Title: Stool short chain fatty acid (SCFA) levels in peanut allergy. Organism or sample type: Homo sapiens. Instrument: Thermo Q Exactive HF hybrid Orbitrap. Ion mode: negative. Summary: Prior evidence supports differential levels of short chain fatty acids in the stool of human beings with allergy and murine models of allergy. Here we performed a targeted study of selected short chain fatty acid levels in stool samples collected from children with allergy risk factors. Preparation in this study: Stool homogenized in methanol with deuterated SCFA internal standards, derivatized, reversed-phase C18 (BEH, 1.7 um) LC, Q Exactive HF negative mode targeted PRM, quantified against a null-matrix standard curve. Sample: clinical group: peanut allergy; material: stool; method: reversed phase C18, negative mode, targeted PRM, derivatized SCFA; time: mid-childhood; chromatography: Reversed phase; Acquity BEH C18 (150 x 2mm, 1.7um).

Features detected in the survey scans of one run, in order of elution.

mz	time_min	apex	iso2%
325.0801	10.86	7.8e3	-
235.8619	10.86	6.9e3	-
218.9340	10.86	5.6e3	-
297.0626	10.86	5.5e3	-
262.8513	10.86	5.0e3	-
175.8865	10.86	4.8e3	-
180.9296	10.86	6.5e3	-
162.9116	10.86	4.9e3	-
343.0797	10.87	9.5e3	-
156.8945	10.87	5.4e3	-
388.8589	10.87	4.8e3	-
356.9242	10.87	4.9e3	-
248.0799	10.88	5.0e3	-
449.1503	10.88	1.4e4	-
299.0633	10.88	1.2e4	-
272.0446	10.88	1.1e4	-
265.0307	10.88	5.5e3	-
266.9478	10.88	4.9e3	-
325.2894	10.89	1.2e4	-
168.8354	10.89	6.2e3	-
171.8308	10.89	8.6e3	-
257.1759	10.89	7.0e3	-
255.1212	10.89	6.4e3	-
288.9534	10.89	6.3e3	-
252.8833	10.89	5.5e3	-
351.1240	10.91	6.7e3	-
305.1185	10.91	5.6e3	-
285.2073	10.91	1.9e4	-
339.9088	10.91	6.5e3	-
180.9291	10.91	6.2e3	-
171.1019	10.91	6.1e3	-
356.2293	10.91	2.5e4	-
174.9140	10.91	1.1e4	-
324.1396	10.91	1.0e4	-
235.8613	10.91	8.6e3	-
297.0617	10.91	5.9e3	-
278.1339	10.92	1.0e4	-
387.1147	10.92	5.5e3	-
341.1295	10.92	5.4e3	-
261.9197	10.92	5.4e3	-
264.9094	10.92	4.9e3	-
465.3046	10.92	4.7e3	-
166.0137	10.93	5.2e3	-
294.8853	10.93	5.0e3	-
287.2230	10.94	6.2e3	-
259.9094	10.94	6.1e3	-
481.1460	10.95	8.5e3	-
333.1298	10.95	7.1e3	-
343.1398	10.95	5.7e3	-
154.9896	10.95	5.4e3	-
393.8940	10.95	5.1e3	-
312.8589	10.96	5.2e3	-
252.8834	10.96	5.0e3	-
325.0791	10.97	1.8e4	-
174.9143	10.97	1.1e4	-
267.1062	10.97	6.0e3	-
423.1618	10.97	5.4e3	-
439.1413	10.97	4.9e3	-
297.0616	10.98	7.0e3	-
288.9534	10.98	5.2e3	-
387.1148	10.98	4.8e3	-
